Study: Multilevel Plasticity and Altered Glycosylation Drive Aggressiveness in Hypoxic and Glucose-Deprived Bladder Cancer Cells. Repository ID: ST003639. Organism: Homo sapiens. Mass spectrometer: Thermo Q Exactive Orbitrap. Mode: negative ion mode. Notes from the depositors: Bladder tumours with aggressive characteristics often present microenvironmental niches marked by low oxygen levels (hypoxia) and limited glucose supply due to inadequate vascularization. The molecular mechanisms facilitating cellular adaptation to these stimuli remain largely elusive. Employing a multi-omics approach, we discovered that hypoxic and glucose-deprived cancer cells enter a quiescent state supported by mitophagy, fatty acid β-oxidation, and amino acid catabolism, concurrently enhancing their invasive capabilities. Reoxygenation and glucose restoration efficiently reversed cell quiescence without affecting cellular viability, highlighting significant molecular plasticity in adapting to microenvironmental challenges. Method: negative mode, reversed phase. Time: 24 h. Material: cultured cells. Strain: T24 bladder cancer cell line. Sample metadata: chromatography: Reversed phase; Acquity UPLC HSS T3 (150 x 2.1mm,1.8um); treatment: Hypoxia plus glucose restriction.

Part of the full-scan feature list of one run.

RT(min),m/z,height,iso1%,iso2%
0.90,585.715,3.0e5,-,-
0.90,320.886,2.9e5,-,-
0.90,444.791,2.8e5,-,-
0.90,564.741,2.8e5,-,-
0.90,315.877,2.8e5,-,-
0.90,308.803,2.7e5,-,-
0.90,318.849,2.6e5,-,-
0.90,174.040,2.4e5,-,-
0.90,332.848,2.4e5,-,-
0.90,243.845,2.4e5,-,-
0.90,438.798,2.0e5,-,-
0.90,684.691,1.9e5,-,-
0.90,482.739,1.9e5,-,-
0.90,563.734,1.5e5,-,-
0.90,334.835,1.5e5,-,-
0.90,659.750,1.5e5,-,-
0.92,570.741,6.6e5,-,-
0.92,458.785,6.0e5,-,-
0.92,194.902,4.8e5,-,-
0.92,690.692,3.5e5,-,-
0.92,185.859,3.4e5,-,-
0.92,208.853,2.9e5,-,-
0.92,221.835,2.6e5,-,-
0.92,572.739,2.5e5,-,-
0.92,216.878,2.4e5,-,-
0.92,319.803,2.3e5,-,-
0.92,369.796,2.2e5,-,-
0.92,464.769,2.2e5,-,-
0.92,270.849,2.1e5,-,-
0.92,264.900,1.7e5,-,-
0.92,321.800,1.7e5,-,-
0.92,110.984,1.6e5,-,-
0.92,145.050,1.3e5,-,-
0.92,280.885,1.3e5,-,-
0.92,292.831,1.2e5,-,-
0.92,363.795,6.8e4,-,-
0.94,259.809,6.5e5,-,-
0.94,257.812,6.4e5,-,-
0.94,257.802,6.2e5,-,-
0.94,259.799,5.5e5,-,-
0.94,368.807,4.0e5,-,-
0.94,338.845,3.9e5,-,-
0.94,294.862,3.1e5,-,-
0.94,322.907,2.1e5,-,-
0.94,286.804,1.7e5,-,-
0.94,223.832,1.7e5,-,-
0.94,804.640,1.6e5,-,-
0.94,125.000,1.5e5,-,-
0.94,249.847,1.2e5,-,-
0.94,293.865,1.1e5,-,-
0.96,258.879,6.1e5,-,-
0.96,336.848,3.9e5,-,-
0.96,134.864,3.8e5,-,-
0.96,133.013,3.7e5,-,-
0.96,370.793,3.2e5,-,-
0.96,246.852,2.8e5,-,-
0.96,194.852,2.8e5,-,-
0.96,354.820,2.4e5,-,-
0.96,136.862,2.1e5,-,-
0.96,520.684,1.9e5,-,-
0.96,295.853,1.8e5,-,-
0.96,388.784,1.5e5,-,-
0.96,366.801,1.5e5,-,-
0.96,336.926,1.5e5,-,-
0.96,240.911,1.4e5,-,-
0.96,318.859,1.1e5,-,-
0.96,125.990,7.2e4,-,-
0.98,168.981,4.4e5,-,-
0.98,232.875,4.0e5,-,-
0.98,608.698,3.8e5,-,-
0.98,286.874,3.2e5,-,-
0.98,168.889,2.6e5,-,-
0.98,340.832,2.6e5,-,-
0.98,490.742,2.4e5,-,-
0.98,556.755,2.4e5,-,-
0.98,436.816,2.3e5,-,-
0.98,198.881,2.2e5,-,-
0.98,348.820,2.1e5,-,-
0.98,345.828,2.0e5,-,-
0.98,272.825,1.8e5,-,-
0.98,826.615,1.7e5,-,-
0.98,487.750,1.6e5,-,-
0.98,290.969,1.4e5,-,-
0.98,480.767,1.4e5,-,-
0.98,322.115,1.1e5,-,-
0.98,282.873,1.1e5,-,-
0.98,842.584,6.3e4,-,-
1.00,280.877,4.0e5,-,-
1.00,254.857,3.9e5,-,-
1.00,250.843,3.1e5,-,-
1.00,269.833,2.9e5,-,-
1.00,117.018,2.5e5,-,-
1.00,510.729,2.3e5,-,-
1.00,728.647,2.2e5,-,-
1.00,116.928,2.2e5,-,-
1.00,494.757,1.3e5,-,-
1.00,174.937,1.3e5,-,-
1.00,292.858,1.3e5,-,-
1.00,389.782,1.3e5,-,-
1.00,406.751,5.8e4,-,-
1.02,293.856,5.1e5,-,-
1.02,220.882,3.8e5,-,-
1.02,194.890,3.1e5,-,-
1.02,722.634,1.6e5,-,-
1.02,284.885,1.5e5,-,-
1.02,268.834,1.3e5,-,-
1.02,640.635,1.1e5,-,-
1.02,219.176,1.0e5,-,-
1.04,374.806,4.6e5,-,-
1.04,384.762,2.4e5,-,-
1.04,210.941,1.6e5,-,-
1.04,372.812,1.3e5,-,-
1.04,482.729,1.3e5,-,-
1.04,624.663,1.1e5,-,-
1.04,322.845,5.4e4,-,-
1.06,360.818,3.3e5,-,-
1.06,369.785,2.1e5,-,-
1.06,222.918,1.4e5,-,-
1.06,255.234,1.3e5,-,-
1.06,239.867,1.1e5,-,-
1.06,271.829,9.2e4,-,-
1.06,97.062,8.5e4,-,-
1.06,228.065,7.7e4,-,-
1.06,122.032,7.5e4,-,-
1.09,197.733,2.5e5,-,-
1.09,504.711,1.9e5,-,-
1.09,233.363,1.4e5,-,-
1.09,254.865,1.4e5,-,-
1.09,498.702,1.4e5,-,-
1.09,392.775,7.9e4,-,-
1.09,412.761,7.7e4,-,-
1.11,197.798,3.2e5,-,-
1.11,472.773,2.4e5,-,-
1.11,197.779,1.9e5,-,-
1.11,195.782,1.6e5,-,-
1.11,426.755,1.4e5,-,-
1.11,210.914,8.2e4,-,-
1.13,389.771,5.1e5,-,-
1.13,465.757,3.8e5,-,-
1.13,261.796,3.5e5,-,-
1.13,487.737,3.1e5,-,-
1.13,195.820,3.0e5,-,-
1.13,197.881,2.6e5,-,-
1.13,195.818,2.4e5,-,-
1.13,328.789,2.3e5,-,-
1.13,195.883,2.1e5,-,-
1.13,509.720,1.8e5,-,-
1.13,519.675,1.2e5,-,-
1.13,227.903,1.1e5,-,-
1.13,164.944,1.0e5,-,-
1.13,234.860,8.1e4,-,-
1.13,365.794,7.9e4,-,-
1.13,330.786,7.8e4,-,-
1.15,315.827,4.9e5,-,-
1.15,174.905,3.9e5,-,-
1.15,287.832,3.1e5,-,-
1.15,245.844,2.4e5,-,-
1.15,347.803,1.9e5,-,-
1.15,167.882,1.7e5,-,-
1.15,205.856,1.6e5,-,-
1.15,497.693,1.4e5,-,-
1.15,319.793,1.3e5,-,-
1.15,503.704,1.3e5,-,-
1.15,292.831,1.1e5,-,-
1.15,178.898,9.7e4,-,-
1.15,219.830,9.4e4,-,-
1.15,212.877,9.2e4,-,-
1.15,343.812,9.1e4,-,-
1.15,274.878,8.1e4,-,-
1.15,321.790,8.0e4,-,-
1.15,365.810,6.4e4,-,-
1.17,96.972,4.1e5,-,-
1.17,285.814,2.9e5,-,-
1.17,307.795,2.7e5,-,-
1.17,176.900,2.2e5,-,-
1.17,199.797,1.8e5,-,-
1.17,225.819,1.8e5,-,-
1.17,403.766,1.7e5,-,-
1.17,435.703,1.3e5,-,-
1.17,405.762,1.3e5,-,-
1.17,199.731,9.9e4,-,-
1.17,282.829,8.2e4,-,-
1.19,231.854,5.5e5,-,-
1.19,203.859,4.1e5,-,-
1.19,102.956,2.4e5,-,-
1.19,290.834,2.4e5,-,-
1.19,317.867,2.3e5,-,-
1.19,233.851,2.2e5,-,-
1.19,443.774,2.2e5,-,-
1.19,315.869,2.1e5,-,-
1.19,199.795,2.1e5,-,-
1.19,244.815,1.7e5,-,-
1.19,305.809,1.6e5,-,-
1.19,381.784,1.2e5,-,-
1.19,306.816,1.1e5,-,-
1.19,319.863,1.1e5,-,-
1.19,457.685,8.4e4,-,-
1.19,322.845,8.1e4,-,-
1.19,268.862,7.9e4,-,-
1.19,307.806,7.3e4,-,-
